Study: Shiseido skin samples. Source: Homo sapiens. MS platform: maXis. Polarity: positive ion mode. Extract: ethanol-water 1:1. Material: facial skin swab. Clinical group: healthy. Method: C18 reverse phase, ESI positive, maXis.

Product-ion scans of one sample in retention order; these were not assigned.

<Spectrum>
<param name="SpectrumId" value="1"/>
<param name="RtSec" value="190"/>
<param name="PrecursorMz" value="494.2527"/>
<mz>217.103 241.106 261.132 305.157 349.186 393.210 435.216 491.748 492.245 494.252</mz>
<relInt>123 182 234 127 150 124 111 301 225 999</relInt>
</Spectrum>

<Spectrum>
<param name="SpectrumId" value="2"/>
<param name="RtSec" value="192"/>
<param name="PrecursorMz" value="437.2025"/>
<mz>189.044 233.069 251.079 277.095 403.209 403.707 404.214 406.216 414.198 414.702</mz>
<relInt>162 295 230 156 351 255 157 118 999 621</relInt>
</Spectrum>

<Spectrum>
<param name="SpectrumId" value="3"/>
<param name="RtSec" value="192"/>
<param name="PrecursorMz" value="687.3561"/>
<mz>103.023 183.071 416.036 431.806 479.250 515.304 571.635 627.753 685.350 687.361</mz>
<relInt>130 108 101 114 148 124 120 112 231 999</relInt>
</Spectrum>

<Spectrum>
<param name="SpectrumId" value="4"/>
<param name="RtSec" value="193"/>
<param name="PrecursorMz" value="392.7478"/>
<mz>89.060 133.086 166.088 177.113 188.101 199.124 221.139 283.174 327.201 384.235</mz>
<relInt>587 999 90 514 107 103 165 111 83 108</relInt>
</Spectrum>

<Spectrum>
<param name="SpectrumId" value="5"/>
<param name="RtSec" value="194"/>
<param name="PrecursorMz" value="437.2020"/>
<mz>207.052 233.070 251.077 365.158 403.207 403.718 404.215 406.221 414.199 414.701</mz>
<relInt>182 262 116 87 407 96 99 90 999 366</relInt>
</Spectrum>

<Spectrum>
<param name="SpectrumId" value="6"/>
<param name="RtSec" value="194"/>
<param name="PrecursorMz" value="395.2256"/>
<mz>89.059 90.061 133.086 134.089 176.065 177.109 221.129 232.128 233.085 330.952</mz>
<relInt>901 240 999 264 233 491 285 314 267 338</relInt>
</Spectrum>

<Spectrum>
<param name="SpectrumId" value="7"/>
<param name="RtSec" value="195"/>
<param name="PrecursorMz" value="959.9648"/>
<mz>151.040 433.180 621.329 757.448 871.432 874.587 882.611 917.419 940.975 959.973</mz>
<relInt>222 245 265 256 380 248 268 426 248 999</relInt>
</Spectrum>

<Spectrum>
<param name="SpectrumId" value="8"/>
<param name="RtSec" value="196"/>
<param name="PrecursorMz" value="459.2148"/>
<mz>207.053 233.070 251.079 277.093 414.196 425.221 425.725 436.211 436.713 437.213</mz>
<relInt>136 174 187 132 156 361 224 999 449 169</relInt>
</Spectrum>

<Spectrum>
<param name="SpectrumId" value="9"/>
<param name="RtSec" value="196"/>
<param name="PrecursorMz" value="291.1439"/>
<mz>174.067 196.085 207.051 218.097 233.073 249.113 251.080 277.096 289.160 291.142</mz>
<relInt>74 87 138 244 169 77 214 153 98 999</relInt>
</Spectrum>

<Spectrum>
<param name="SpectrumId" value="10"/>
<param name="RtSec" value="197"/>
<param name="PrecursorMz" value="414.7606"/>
<mz>89.059 133.085 134.088 144.080 166.096 177.112 221.136 233.080 283.174 353.228</mz>
<relInt>525 999 111 101 105 443 185 116 151 87</relInt>
</Spectrum>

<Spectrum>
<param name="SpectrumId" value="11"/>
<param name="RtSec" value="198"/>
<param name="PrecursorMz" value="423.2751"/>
<mz>89.062 133.085 177.111 218.101 232.124 233.072 285.873 403.208 417.245 421.152</mz>
<relInt>999 798 868 546 919 696 607 649 570 560</relInt>
</Spectrum>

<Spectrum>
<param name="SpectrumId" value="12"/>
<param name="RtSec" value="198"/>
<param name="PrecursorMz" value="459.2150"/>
<mz>133.086 135.099 175.055 177.115 193.060 307.139 395.179 440.244 450.246 451.735</mz>
<relInt>999 237 400 366 352 289 334 485 248 310</relInt>
</Spectrum>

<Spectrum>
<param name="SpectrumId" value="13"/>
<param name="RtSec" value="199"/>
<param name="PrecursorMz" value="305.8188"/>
<mz>189.043 196.085 207.054 218.103 233.067 240.114 262.124 277.095 284.142 305.820</mz>
<relInt>78 68 92 45 110 101 72 180 49 999</relInt>
</Spectrum>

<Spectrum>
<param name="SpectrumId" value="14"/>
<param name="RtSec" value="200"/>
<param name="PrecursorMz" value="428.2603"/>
<mz>89.083 107.096 133.121 134.124 155.142 177.159 199.176 221.195 243.214 283.250</mz>
<relInt>425 70 999 80 104 386 75 135 61 73</relInt>
</Spectrum>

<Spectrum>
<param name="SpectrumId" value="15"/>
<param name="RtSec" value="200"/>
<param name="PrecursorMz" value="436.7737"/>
<mz>89.083 133.121 166.134 175.142 177.158 178.163 188.153 221.193 283.252 327.284</mz>
<relInt>673 999 171 88 467 104 61 244 69 119</relInt>
</Spectrum>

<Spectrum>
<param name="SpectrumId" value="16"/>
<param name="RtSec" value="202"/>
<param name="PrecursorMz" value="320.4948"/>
<mz>133.121 174.120 189.091 196.135 207.106 218.157 233.129 251.144 262.194 277.171</mz>
<relInt>441 375 479 532 507 397 703 532 504 999</relInt>
</Spectrum>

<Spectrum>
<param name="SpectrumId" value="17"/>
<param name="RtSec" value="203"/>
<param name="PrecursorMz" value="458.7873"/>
<mz>89.059 133.087 166.091 177.111 188.103 221.140 239.148 283.181 327.203 441.268</mz>
<relInt>782 999 177 664 155 206 187 162 120 116</relInt>
</Spectrum>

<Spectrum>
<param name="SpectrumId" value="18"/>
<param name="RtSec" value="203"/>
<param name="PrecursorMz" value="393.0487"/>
<mz>206.994 222.970 225.008 243.017 245.020 247.114 261.030 349.056 373.000 391.212</mz>
<relInt>180 240 309 750 236 210 999 360 302 630</relInt>
</Spectrum>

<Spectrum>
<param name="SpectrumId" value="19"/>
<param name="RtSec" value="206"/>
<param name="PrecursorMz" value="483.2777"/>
<mz>89.061 99.044 133.085 166.085 239.147 280.937 298.171 314.858 395.737 417.226</mz>
<relInt>474 123 999 144 249 120 134 151 124 124</relInt>
</Spectrum>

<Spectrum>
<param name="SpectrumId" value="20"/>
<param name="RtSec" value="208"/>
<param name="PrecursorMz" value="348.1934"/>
<mz>89.060 133.087 177.111 189.041 196.082 218.100 221.140 233.070 251.078 277.097</mz>
<relInt>999 892 492 394 391 312 653 375 482 476</relInt>
</Spectrum>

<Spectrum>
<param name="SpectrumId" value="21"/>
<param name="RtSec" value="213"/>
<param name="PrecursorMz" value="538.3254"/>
<mz>89.061 133.085 177.112 199.128 221.138 222.132 243.154 283.173 307.225 353.216</mz>
<relInt>357 999 351 89 154 83 108 114 81 95</relInt>
</Spectrum>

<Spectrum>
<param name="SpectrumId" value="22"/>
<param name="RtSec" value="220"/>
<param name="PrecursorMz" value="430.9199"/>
<mz>89.060 102.067 133.085 155.098 177.112 199.126 221.138 239.147 283.172 415.251</mz>
<relInt>749 106 999 97 660 152 101 75 76 74</relInt>
</Spectrum>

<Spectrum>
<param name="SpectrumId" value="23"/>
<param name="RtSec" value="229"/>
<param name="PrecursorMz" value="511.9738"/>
<mz>89.060 133.085 166.092 177.112 188.103 221.139 243.150 283.175 481.267 507.497</mz>
<relInt>449 999 176 684 110 277 113 152 107 129</relInt>
</Spectrum>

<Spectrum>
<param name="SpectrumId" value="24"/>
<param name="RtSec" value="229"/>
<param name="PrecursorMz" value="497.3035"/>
<mz>89.061 131.071 133.086 134.105 177.111 221.140 265.161 283.176 353.215 371.227</mz>
<relInt>597 140 999 138 477 166 133 336 225 157</relInt>
</Spectrum>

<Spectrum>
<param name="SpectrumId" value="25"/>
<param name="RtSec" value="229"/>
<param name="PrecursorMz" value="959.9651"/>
<mz>319.058 453.081 569.676 599.448 657.347 700.198 742.439 797.981 827.488 959.966</mz>
<relInt>81 107 89 93 89 100 99 143 111 999</relInt>
</Spectrum>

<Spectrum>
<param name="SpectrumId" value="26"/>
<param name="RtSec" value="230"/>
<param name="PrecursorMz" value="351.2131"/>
<mz>209.148 231.126 252.838 277.102 305.145 323.946 324.902 338.098 339.916 351.216</mz>
<relInt>76 157 81 88 105 100 103 124 116 999</relInt>
</Spectrum>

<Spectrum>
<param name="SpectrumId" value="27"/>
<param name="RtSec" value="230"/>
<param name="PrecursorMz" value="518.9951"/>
<mz>89.061 124.082 133.084 177.111 219.127 283.175 327.203 498.508 507.498 507.996</mz>
<relInt>341 250 469 999 250 361 173 262 639 325</relInt>
</Spectrum>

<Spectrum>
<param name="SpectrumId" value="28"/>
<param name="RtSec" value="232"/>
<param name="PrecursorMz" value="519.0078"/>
<mz>89.058 133.088 177.116 207.069 254.975 415.260 431.976 498.485 507.494 516.500</mz>
<relInt>277 999 461 311 314 316 319 836 699 432</relInt>
</Spectrum>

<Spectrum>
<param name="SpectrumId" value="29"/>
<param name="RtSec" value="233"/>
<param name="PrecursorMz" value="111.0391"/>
<mz>80.890 88.024 96.032 97.028</mz>
<relInt>139 410 445 999</relInt>
</Spectrum>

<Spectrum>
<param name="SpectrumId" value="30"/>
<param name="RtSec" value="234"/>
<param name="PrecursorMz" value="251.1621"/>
<mz>85.102 115.960 198.931 216.933 227.969 230.927 233.155 234.954 249.136 251.162</mz>
<relInt>39 40 42 42 41 90 76 292 42 999</relInt>
</Spectrum>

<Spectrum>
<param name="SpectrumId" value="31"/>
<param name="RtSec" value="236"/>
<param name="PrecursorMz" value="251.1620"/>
<mz>187.074 195.918 198.930 216.939 231.936 232.937 234.951 251.161</mz>
<relInt>195 203 139 278 151 180 885 999</relInt>
</Spectrum>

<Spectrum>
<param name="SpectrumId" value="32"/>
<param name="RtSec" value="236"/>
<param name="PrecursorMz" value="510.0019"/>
<mz>103.075 133.087 134.099 177.111 199.130 277.210 369.688 498.497 507.319 507.496</mz>
<relInt>246 349 164 283 170 139 163 559 447 999</relInt>
</Spectrum>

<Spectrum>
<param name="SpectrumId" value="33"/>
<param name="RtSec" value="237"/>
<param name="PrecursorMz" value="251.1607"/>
<mz>99.984 101.052 191.950 198.919 200.946 212.007 217.934 232.929 234.951 251.162</mz>
<relInt>279 276 398 674 423 518 349 202 999 478</relInt>
</Spectrum>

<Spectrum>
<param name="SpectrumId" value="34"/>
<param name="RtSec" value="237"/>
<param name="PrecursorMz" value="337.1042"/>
<mz>95.053 206.895 224.888 259.168 267.954 316.940 320.185 335.151 335.221 337.104</mz>
<relInt>139 127 111 110 159 112 99 96 105 999</relInt>
</Spectrum>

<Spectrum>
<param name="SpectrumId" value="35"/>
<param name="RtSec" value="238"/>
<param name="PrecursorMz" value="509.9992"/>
<mz>175.099 246.919 332.846 385.822 395.478 436.662 507.119 507.262 507.503 508.002</mz>
<relInt>704 520 423 399 513 392 461 520 999 742</relInt>
</Spectrum>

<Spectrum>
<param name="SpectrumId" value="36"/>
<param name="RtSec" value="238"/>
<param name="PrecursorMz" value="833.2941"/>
<mz>162.096 177.057 232.075 258.981 351.433 548.801 648.188 665.678 762.061 833.296</mz>
<relInt>153 210 365 186 164 160 175 148 166 999</relInt>
</Spectrum>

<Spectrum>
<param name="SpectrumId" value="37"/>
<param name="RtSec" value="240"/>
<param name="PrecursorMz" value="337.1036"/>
<mz>173.103 231.012 267.914 277.094 290.889 309.872 317.113 334.947 335.219 337.103</mz>
<relInt>102 149 156 96 134 117 124 124 225 999</relInt>
</Spectrum>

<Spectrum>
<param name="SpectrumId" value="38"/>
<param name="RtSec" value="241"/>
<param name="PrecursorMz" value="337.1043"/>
<mz>133.087 205.129 234.897 237.076 262.879 266.946 334.881 335.221 335.276 337.103</mz>
<relInt>330 192 364 376 218 278 297 413 56 999</relInt>
</Spectrum>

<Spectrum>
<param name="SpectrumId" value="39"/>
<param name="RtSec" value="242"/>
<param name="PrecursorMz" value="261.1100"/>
<mz>145.043 159.115 173.132 175.000 189.088 255.920 261.114</mz>
<relInt>42 27 57 30 48 48 999</relInt>
</Spectrum>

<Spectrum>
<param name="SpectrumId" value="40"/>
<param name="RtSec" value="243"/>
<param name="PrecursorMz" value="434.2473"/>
<mz>103.073 131.067 148.102 232.125 241.161 277.100 381.197 400.856 431.747 432.320</mz>
<relInt>999 529 567 556 470 524 513 578 718 632</relInt>
</Spectrum>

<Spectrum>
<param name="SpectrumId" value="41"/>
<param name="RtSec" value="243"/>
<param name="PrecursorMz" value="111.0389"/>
<mz>88.023 89.503 90.525 97.522 99.531 100.685 102.080 108.542</mz>
<relInt>311 81 709 334 999 43 101 410</relInt>
</Spectrum>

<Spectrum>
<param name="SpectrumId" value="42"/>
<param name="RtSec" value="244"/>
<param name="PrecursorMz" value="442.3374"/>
<mz>117.088 133.084 175.129 209.136 233.174 308.916 425.317 426.314 436.873 439.828</mz>
<relInt>448 661 757 293 287 301 999 965 315 383</relInt>
</Spectrum>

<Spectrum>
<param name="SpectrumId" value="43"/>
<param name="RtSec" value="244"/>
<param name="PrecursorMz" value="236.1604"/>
<mz>126.031 175.085 207.058 213.058 236.163</mz>
<relInt>262 171 304 199 999</relInt>
</Spectrum>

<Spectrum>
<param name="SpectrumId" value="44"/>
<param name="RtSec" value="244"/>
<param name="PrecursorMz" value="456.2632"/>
<mz>103.075 131.070 227.179 239.112 324.855 355.155 399.357 429.318 454.100 454.220</mz>
<relInt>999 981 785 566 635 560 589 687 589 583</relInt>
</Spectrum>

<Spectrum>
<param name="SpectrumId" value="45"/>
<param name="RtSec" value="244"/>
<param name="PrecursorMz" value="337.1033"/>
<mz>93.071 109.067 127.151 223.057 223.097 237.844 253.081 282.907 306.892 337.105</mz>
<relInt>161 143 110 143 113 104 156 202 136 999</relInt>
</Spectrum>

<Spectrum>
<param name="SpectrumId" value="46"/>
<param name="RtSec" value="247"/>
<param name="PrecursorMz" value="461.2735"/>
<mz>133.063 169.077 197.118 332.868 375.009 389.250 398.893 422.335 451.760 461.271</mz>
<relInt>313 202 167 236 213 503 217 200 178 999</relInt>
</Spectrum>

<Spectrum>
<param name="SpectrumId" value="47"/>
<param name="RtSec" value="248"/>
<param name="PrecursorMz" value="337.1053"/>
<mz>258.892 264.833 294.912 315.034 317.160 317.929 319.199 325.066 335.222 337.109</mz>
<relInt>136 100 147 195 125 101 114 112 454 999</relInt>
</Spectrum>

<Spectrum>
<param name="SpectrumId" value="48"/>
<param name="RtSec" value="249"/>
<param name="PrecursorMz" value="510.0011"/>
<mz>89.059 103.075 117.091 147.103 173.098 451.488 486.275 498.495 507.501 507.988</mz>
<relInt>268 586 212 374 172 220 166 374 999 195</relInt>
</Spectrum>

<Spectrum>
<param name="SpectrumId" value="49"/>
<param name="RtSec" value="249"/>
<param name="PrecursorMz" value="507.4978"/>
<mz>89.060 147.100 177.113 205.914 479.347 480.984 498.488 505.293 505.874 507.495</mz>
<relInt>240 232 260 244 236 302 375 544 224 999</relInt>
</Spectrum>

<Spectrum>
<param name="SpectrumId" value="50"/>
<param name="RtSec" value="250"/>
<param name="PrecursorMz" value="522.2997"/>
<mz>103.076 177.114 250.956 321.936 436.866 507.500 508.006 516.504 519.289 522.304</mz>
<relInt>697 489 672 489 429 531 497 893 570 999</relInt>
</Spectrum>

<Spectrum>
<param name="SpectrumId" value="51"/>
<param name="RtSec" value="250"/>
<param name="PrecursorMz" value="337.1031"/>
<mz>122.103 171.037 176.066 204.875 216.885 290.912 324.906 327.915 335.220 337.105</mz>
<relInt>124 202 169 204 142 127 187 160 309 999</relInt>
</Spectrum>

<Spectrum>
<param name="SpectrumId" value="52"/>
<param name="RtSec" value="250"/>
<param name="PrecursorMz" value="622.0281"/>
<mz>89.059 133.085 192.084 360.366 453.748 475.989 530.165 558.008 619.779 622.031</mz>
<relInt>141 135 122 96 145 107 135 116 107 999</relInt>
</Spectrum>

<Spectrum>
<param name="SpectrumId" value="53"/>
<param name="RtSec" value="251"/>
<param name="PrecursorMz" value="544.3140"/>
<mz>133.088 209.141 335.826 359.362 390.356 431.230 487.335 526.319 541.821 544.310</mz>
<relInt>611 219 202 192 213 192 202 220 209 999</relInt>
</Spectrum>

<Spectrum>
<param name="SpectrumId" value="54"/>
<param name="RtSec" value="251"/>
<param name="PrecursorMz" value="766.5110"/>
<mz>217.148 233.068 390.176 425.741 538.673 647.546 748.925 764.532 764.765 766.519</mz>
<relInt>404 366 395 401 388 373 382 410 529 999</relInt>
</Spectrum>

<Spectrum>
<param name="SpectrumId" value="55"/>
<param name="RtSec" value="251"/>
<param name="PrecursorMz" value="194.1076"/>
<mz>135.111 136.079 140.953 158.968 168.971 174.958 176.979 194.105</mz>
<relInt>570 496 400 496 503 659 999 755</relInt>
</Spectrum>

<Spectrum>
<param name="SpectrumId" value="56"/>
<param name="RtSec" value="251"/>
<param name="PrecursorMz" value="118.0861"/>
<mz>100.036 118.084</mz>
<relInt>78 999</relInt>
</Spectrum>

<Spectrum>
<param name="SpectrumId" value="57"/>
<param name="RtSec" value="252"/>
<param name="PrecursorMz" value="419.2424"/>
<mz>103.074 275.182 283.171 299.906 345.226 353.179 359.195 397.898 407.347 408.354</mz>
<relInt>999 659 729 854 625 895 610 714 673 881</relInt>
</Spectrum>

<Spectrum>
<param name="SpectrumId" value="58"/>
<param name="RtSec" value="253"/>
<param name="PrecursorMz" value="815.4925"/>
<mz>151.078 165.063 406.793 456.497 533.788 701.270 721.671 770.307 812.364 815.498</mz>
<relInt>119 120 117 222 124 151 113 113 146 999</relInt>
</Spectrum>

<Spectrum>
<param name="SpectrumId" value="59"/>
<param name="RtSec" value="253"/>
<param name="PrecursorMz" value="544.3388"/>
<mz>87.054 147.097 177.113 327.194 369.884 383.815 507.498 508.046 518.995 522.010</mz>
<relInt>182 259 350 214 216 199 999 249 328 184</relInt>
</Spectrum>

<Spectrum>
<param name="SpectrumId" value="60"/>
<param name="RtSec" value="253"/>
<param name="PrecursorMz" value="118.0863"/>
<mz>115.508 118.087</mz>
<relInt>133 999</relInt>
</Spectrum>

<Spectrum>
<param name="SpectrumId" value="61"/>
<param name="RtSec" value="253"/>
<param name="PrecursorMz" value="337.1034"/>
<mz>127.000 179.068 204.101 276.091 294.910 308.907 316.146 335.199 335.226 337.104</mz>
<relInt>136 143 165 86 91 95 97 84 230 999</relInt>
</Spectrum>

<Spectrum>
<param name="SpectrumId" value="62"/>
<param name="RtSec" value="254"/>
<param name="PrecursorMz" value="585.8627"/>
<mz>87.045 89.058 102.065 103.074 134.995 147.109 177.111 310.842 319.169 363.827</mz>
<relInt>999 611 611 895 557 600 999 562 764 590</relInt>
</Spectrum>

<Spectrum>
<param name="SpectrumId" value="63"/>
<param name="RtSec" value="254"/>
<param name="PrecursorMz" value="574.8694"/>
<mz>124.080 133.086 275.166 284.187 351.365 398.856 432.467 445.131 498.856 573.340</mz>
<relInt>377 710 358 384 447 393 393 425 406 999</relInt>
</Spectrum>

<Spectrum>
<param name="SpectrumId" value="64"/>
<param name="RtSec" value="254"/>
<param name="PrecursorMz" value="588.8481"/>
<mz>103.074 133.085 166.093 235.200 237.149 282.893 299.900 428.872 471.459 588.850</mz>
<relInt>999 411 276 279 293 310 315 279 360 670</relInt>
</Spectrum>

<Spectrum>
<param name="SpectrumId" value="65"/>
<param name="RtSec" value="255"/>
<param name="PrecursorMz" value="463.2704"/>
<mz>117.094 147.098 202.117 260.161 314.865 332.867 374.808 446.324 461.306 463.269</mz>
<relInt>120 160 83 80 81 113 162 89 81 999</relInt>
</Spectrum>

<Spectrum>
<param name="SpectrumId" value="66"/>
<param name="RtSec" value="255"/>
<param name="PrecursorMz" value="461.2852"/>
<mz>103.079 117.091 133.086 134.093 147.103 202.116 224.131 228.082 235.163 250.145</mz>
<relInt>614 589 338 231 999 398 276 229 249 222</relInt>
</Spectrum>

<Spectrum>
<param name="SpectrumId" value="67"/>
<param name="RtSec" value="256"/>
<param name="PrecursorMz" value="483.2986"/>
<mz>89.062 103.075 133.085 147.102 161.117 165.109 177.114 246.157 423.946 481.226</mz>
<relInt>256 637 359 999 406 224 368 214 229 282</relInt>
</Spectrum>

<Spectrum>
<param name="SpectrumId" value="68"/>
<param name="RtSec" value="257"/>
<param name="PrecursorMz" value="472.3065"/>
<mz>103.075 147.104 158.093 161.120 161.157 177.112 221.138 389.131 470.200 470.276</mz>
<relInt>999 496 361 350 355 403 444 370 364 394</relInt>
</Spectrum>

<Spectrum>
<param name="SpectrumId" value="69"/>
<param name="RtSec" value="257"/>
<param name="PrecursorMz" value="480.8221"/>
<mz>103.076 117.090 133.082 147.146 191.125 369.875 380.714 418.125 442.277 458.921</mz>
<relInt>999 409 500 378 446 387 397 484 406 421</relInt>
</Spectrum>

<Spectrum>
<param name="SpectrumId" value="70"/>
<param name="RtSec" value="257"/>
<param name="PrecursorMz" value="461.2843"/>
<mz>89.060 103.076 133.091 147.102 204.116 206.918 221.168 258.875 335.180 459.265</mz>
<relInt>488 573 592 999 554 521 436 407 497 492</relInt>
</Spectrum>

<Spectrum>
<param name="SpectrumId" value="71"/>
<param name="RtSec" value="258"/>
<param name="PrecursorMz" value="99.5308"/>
<mz>79.016 88.023 97.027 97.091</mz>
<relInt>341 593 999 112</relInt>
</Spectrum>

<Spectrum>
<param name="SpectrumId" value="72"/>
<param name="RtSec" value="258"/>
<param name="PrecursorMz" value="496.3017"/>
<mz>89.058 103.073 133.088 133.131 147.102 175.094 223.155 253.154 372.355 443.181</mz>
<relInt>244 999 239 180 366 218 283 180 190 190</relInt>
</Spectrum>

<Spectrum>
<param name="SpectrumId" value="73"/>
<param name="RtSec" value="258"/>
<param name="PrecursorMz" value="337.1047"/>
<mz>145.100 165.101 171.958 189.039 286.947 289.258 310.067 329.889 335.228 337.103</mz>
<relInt>231 175 177 143 135 150 145 157 195 999</relInt>
</Spectrum>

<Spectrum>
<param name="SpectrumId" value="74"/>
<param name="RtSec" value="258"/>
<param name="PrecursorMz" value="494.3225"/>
<mz>89.062 103.076 117.093 133.086 177.118 191.126 235.150 275.165 389.851 492.291</mz>
<relInt>935 999 757 373 348 490 337 462 345 696</relInt>
</Spectrum>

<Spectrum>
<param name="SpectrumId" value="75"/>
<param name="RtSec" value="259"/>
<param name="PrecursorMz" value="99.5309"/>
<mz>79.019 88.023 97.031</mz>
<relInt>344 999 910</relInt>
</Spectrum>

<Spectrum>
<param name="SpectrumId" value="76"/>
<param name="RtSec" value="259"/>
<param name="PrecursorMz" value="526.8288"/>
<mz>103.076 117.094 133.085 147.100 175.099 177.112 246.147 393.223 457.296 526.832</mz>
<relInt>693 222 388 659 277 179 210 162 173 999</relInt>
</Spectrum>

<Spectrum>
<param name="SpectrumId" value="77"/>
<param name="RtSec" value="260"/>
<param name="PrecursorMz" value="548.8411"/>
<mz>89.060 103.075 117.091 133.090 147.100 162.120 191.130 309.709 419.218 548.836</mz>
<relInt>461 999 404 189 565 232 210 218 218 578</relInt>
</Spectrum>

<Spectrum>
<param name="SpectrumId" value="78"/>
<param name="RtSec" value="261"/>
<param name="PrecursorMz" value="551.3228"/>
<mz>89.058 103.075 133.087 147.103 235.155 239.149 283.167 548.315 548.841 551.321</mz>
<relInt>110 439 150 171 89 105 82 113 122 999</relInt>
</Spectrum>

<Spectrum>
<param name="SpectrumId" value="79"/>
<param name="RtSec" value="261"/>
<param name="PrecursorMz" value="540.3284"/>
<mz>89.061 103.077 117.094 148.101 195.116 499.000 507.489 508.486 509.993 526.997</mz>
<relInt>204 999 336 190 215 203 349 192 272 193</relInt>
</Spectrum>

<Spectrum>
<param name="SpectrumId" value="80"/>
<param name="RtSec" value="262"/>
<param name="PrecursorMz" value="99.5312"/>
<mz>87.002 88.023 91.028 96.010</mz>
<relInt>80 999 264 230</relInt>
</Spectrum>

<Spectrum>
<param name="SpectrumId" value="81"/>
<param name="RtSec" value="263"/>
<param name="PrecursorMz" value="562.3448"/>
<mz>89.060 103.076 113.062 117.089 129.052 147.103 177.120 191.129 192.135 303.185</mz>
<relInt>304 999 257 262 252 641 488 380 327 300</relInt>
</Spectrum>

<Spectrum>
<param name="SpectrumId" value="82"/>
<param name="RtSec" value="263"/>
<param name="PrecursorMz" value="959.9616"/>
<mz>274.934 365.196 397.171 443.117 444.375 493.276 497.218 684.168 816.729 959.972</mz>
<relInt>114 122 131 106 144 103 101 105 108 999</relInt>
</Spectrum>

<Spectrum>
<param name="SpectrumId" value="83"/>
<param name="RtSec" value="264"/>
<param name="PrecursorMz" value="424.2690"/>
<mz>89.062 91.054 103.077 117.093 133.083 177.113 195.110 239.149 306.207 417.248</mz>
<relInt>273 196 999 474 240 258 297 210 216 223</relInt>
</Spectrum>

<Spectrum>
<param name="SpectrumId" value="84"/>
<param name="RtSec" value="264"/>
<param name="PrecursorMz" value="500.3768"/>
<mz>117.092 132.071 175.134 251.192 329.885 331.170 356.141 483.352 484.358 484.402</mz>
<relInt>257 235 999 419 238 240 283 702 362 246</relInt>
</Spectrum>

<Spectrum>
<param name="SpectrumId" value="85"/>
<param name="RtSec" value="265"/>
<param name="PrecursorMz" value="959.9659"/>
<mz>278.864 370.135 379.772 619.861 630.620 784.191 785.786 908.594 937.275 959.959</mz>
<relInt>102 105 131 100 176 132 90 102 158 999</relInt>
</Spectrum>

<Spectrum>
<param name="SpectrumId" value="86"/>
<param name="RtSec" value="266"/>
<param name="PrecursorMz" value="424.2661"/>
<mz>103.079 117.091 133.088 147.100 162.113 177.113 232.087 246.144 341.218 380.739</mz>
<relInt>999 461 371 425 323 284 300 453 315 330</relInt>
</Spectrum>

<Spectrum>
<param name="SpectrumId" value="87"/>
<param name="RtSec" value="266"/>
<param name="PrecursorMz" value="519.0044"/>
<mz>133.085 235.982 322.901 327.180 340.915 386.441 433.977 447.295 507.497 507.993</mz>
<relInt>225 262 229 221 244 319 251 999 587 549</relInt>
</Spectrum>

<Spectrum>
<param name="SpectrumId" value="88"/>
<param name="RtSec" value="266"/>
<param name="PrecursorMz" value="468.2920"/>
<mz>103.075 117.088 133.085 147.101 151.088 169.120 177.112 216.136 315.176 387.231</mz>
<relInt>999 326 539 876 328 167 480 174 166 182</relInt>
</Spectrum>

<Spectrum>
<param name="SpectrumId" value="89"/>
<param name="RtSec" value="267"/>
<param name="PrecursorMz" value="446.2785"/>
<mz>103.076 103.105 117.091 124.081 133.086 147.106 151.082 161.116 224.133 357.861</mz>
<relInt>999 232 220 183 244 342 168 247 262 174</relInt>
</Spectrum>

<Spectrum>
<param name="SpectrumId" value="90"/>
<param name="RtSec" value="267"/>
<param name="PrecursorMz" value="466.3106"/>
<mz>89.060 103.075 117.090 133.087 147.103 161.118 177.110 191.130 246.143 309.193</mz>
<relInt>348 548 360 999 259 370 312 270 273 205</relInt>
</Spectrum>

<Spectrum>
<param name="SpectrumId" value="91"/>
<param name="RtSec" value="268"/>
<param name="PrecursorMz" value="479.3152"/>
<mz>89.061 101.059 103.077 117.093 133.087 177.110 191.122 265.163 269.085 476.262</mz>
<relInt>619 210 999 221 599 623 230 205 215 310</relInt>
</Spectrum>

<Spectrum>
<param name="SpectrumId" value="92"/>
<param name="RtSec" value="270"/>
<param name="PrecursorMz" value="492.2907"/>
<mz>103.076 117.090 124.083 171.097 177.110 180.105 199.091 463.231 489.285 492.287</mz>
<relInt>178 160 164 135 163 191 222 145 274 999</relInt>
</Spectrum>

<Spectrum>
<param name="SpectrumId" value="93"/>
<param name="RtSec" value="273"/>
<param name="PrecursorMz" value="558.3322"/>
<mz>89.060 103.077 117.089 133.085 147.099 151.067 255.900 429.266 555.312 558.326</mz>
<relInt>125 781 158 177 158 115 114 155 167 999</relInt>
</Spectrum>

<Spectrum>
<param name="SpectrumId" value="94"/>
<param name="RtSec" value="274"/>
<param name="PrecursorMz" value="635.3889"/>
<mz>103.076 107.072 117.089 147.101 227.129 253.172 268.150 297.185 534.287 633.346</mz>
<relInt>999 130 191 661 159 134 150 160 160 230</relInt>
</Spectrum>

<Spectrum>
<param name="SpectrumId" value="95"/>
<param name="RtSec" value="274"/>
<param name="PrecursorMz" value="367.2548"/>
<mz>117.090 123.117 157.121 159.121 175.135 311.912 333.080 346.879 350.877 365.134</mz>
<relInt>465 515 999 521 534 502 465 710 528 892</relInt>
</Spectrum>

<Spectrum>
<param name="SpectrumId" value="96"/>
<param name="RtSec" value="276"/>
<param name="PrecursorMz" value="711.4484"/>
<mz>103.074 117.090 133.083 147.100 161.123 177.112 419.220 516.436 709.932 711.452</mz>
<relInt>24 23 28 20 22 27 19 22 42 999</relInt>
</Spectrum>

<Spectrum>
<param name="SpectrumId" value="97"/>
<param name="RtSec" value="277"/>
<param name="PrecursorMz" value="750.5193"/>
<mz>117.090 151.087 159.097 231.119 341.213 379.824 404.332 600.741 648.815 750.523</mz>
<relInt>72 67 69 63 67 67 80 67 65 999</relInt>
</Spectrum>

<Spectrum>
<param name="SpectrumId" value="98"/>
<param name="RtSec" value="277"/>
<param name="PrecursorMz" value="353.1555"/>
<mz>83.082 101.063 131.084 133.105 171.120 179.114 229.160 272.926 351.268 353.158</mz>
<relInt>198 168 157 178 149 142 142 150 137 999</relInt>
</Spectrum>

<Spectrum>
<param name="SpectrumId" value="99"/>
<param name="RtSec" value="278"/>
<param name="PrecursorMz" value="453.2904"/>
<mz>89.063 103.074 117.090 133.088 147.101 161.118 165.112 177.111 196.116 199.100</mz>
<relInt>318 999 829 272 395 237 171 346 147 162</relInt>
</Spectrum>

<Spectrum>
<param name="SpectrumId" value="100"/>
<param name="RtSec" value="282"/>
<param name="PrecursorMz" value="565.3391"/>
<mz>89.057 103.075 117.091 133.087 147.102 177.115 562.331 562.858 563.375 565.336</mz>
<relInt>65 251 57 94 77 60 77 357 755 999</relInt>
</Spectrum>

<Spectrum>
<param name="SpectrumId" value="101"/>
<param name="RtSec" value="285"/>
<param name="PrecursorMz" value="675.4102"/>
<mz>103.077 117.091 133.081 147.101 175.137 205.142 219.121 672.926 673.418 675.401</mz>
<relInt>164 132 100 156 72 70 53 241 130 999</relInt>
</Spectrum>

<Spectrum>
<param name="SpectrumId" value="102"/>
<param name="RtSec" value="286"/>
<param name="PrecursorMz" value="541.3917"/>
<mz>103.073 117.090 133.085 147.100 161.120 177.108 178.115 233.164 473.316 485.793</mz>
<relInt>571 999 717 270 296 480 312 338 277 256</relInt>
</Spectrum>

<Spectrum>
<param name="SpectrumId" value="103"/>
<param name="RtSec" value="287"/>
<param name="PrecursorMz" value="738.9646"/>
<mz>89.060 133.085 179.097 187.109 205.154 283.182 451.324 478.051 678.404 738.962</mz>
<relInt>881 452 574 439 402 439 547 443 407 999</relInt>
</Spectrum>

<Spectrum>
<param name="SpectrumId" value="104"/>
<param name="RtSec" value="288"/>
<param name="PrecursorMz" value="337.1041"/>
<mz>95.083 167.036 175.026 258.908 266.848 300.900 306.904 320.883 320.906 337.105</mz>
<relInt>112 154 108 120 151 102 108 132 138 999</relInt>
</Spectrum>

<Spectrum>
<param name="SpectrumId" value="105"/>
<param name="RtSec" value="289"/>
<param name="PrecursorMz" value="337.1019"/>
<mz>96.046 221.228 233.149 271.204 278.211 292.893 316.076 335.195 335.303 337.105</mz>
<relInt>144 127 110 124 119 95 187 320 150 999</relInt>
</Spectrum>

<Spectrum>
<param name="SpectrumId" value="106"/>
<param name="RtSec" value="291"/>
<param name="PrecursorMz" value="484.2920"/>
<mz>103.075 117.088 133.084 147.100 187.114 191.130 205.143 294.242 481.788 484.292</mz>
<relInt>173 107 106 166 95 113 117 105 150 999</relInt>
</Spectrum>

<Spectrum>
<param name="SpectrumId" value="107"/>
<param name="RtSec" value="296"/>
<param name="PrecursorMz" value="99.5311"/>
<mz>79.015 88.023 97.010 97.029</mz>
<relInt>192 999 281 979</relInt>
</Spectrum>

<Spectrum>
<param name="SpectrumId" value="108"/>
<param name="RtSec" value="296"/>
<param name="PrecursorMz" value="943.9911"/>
<mz>103.082 131.107 328.909 383.156 423.767 657.974 808.888 826.776 941.623 943.992</mz>
<relInt>30 34 26 34 23 25 25 27 29 999</relInt>
</Spectrum>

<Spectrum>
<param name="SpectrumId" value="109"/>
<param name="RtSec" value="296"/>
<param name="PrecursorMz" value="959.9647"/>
<mz>134.090 371.224 470.164 568.460 570.735 774.460 859.695 934.489 937.640 959.967</mz>
<relInt>107 69 73 93 98 70 124 76 65 999</relInt>
</Spectrum>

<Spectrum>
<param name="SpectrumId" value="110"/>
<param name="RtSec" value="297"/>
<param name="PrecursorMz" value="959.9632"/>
<mz>115.037 199.127 495.154 662.064 719.674 776.585 790.683 800.993 903.481 959.966</mz>
<relInt>185 206 129 145 149 201 136 147 127 999</relInt>
</Spectrum>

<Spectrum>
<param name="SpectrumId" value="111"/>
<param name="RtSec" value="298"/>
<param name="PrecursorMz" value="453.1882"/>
<mz>103.075 117.094 199.152 217.080 230.999 363.875 385.978 388.109 433.027 453.187</mz>
<relInt>293 547 407 270 410 360 366 356 267 999</relInt>
</Spectrum>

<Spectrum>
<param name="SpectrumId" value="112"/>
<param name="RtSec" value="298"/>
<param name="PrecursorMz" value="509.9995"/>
<mz>133.086 155.097 177.127 352.870 420.295 427.475 498.489 499.001 506.806 507.497</mz>
<relInt>514 372 455 425 410 378 907 452 955 999</relInt>
</Spectrum>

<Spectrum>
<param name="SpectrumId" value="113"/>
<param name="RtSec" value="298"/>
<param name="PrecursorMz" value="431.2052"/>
<mz>133.065 134.065 263.112 265.144 279.126 293.952 297.138 329.171 351.687 429.282</mz>
<relInt>188 111 119 112 128 105 124 127 117 999</relInt>
</Spectrum>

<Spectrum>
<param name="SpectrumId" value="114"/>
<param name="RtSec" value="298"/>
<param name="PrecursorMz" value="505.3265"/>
<mz>89.062 103.077 191.127 250.917 253.173 398.967 418.872 430.330 498.478 505.328</mz>
<relInt>204 367 304 224 218 222 206 202 212 999</relInt>
</Spectrum>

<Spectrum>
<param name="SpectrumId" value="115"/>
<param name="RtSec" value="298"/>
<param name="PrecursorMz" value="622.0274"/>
<mz>81.039 102.068 135.087 209.084 212.923 221.240 265.171 468.826 488.307 622.029</mz>
<relInt>168 120 129 140 121 126 117 127 117 999</relInt>
</Spectrum>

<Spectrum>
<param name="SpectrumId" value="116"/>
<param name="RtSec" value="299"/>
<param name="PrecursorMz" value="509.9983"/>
<mz>177.114 243.062 248.932 250.919 446.853 498.492 507.148 507.492 508.023 509.998</mz>
<relInt>280 160 165 167 161 439 162 999 189 165</relInt>
</Spectrum>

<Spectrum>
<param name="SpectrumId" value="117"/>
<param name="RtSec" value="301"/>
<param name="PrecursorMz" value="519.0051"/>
<mz>133.085 187.129 228.940 321.935 353.825 360.899 377.220 393.966 447.765 507.500</mz>
<relInt>368 394 448 524 402 562 371 597 532 999</relInt>
</Spectrum>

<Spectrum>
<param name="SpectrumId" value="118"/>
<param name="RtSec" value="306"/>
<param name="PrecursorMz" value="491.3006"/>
<mz>89.060 103.076 117.089 133.085 147.104 191.128 194.122 488.294 488.793 491.300</mz>
<relInt>135 129 125 103 77 83 56 137 85 999</relInt>
</Spectrum>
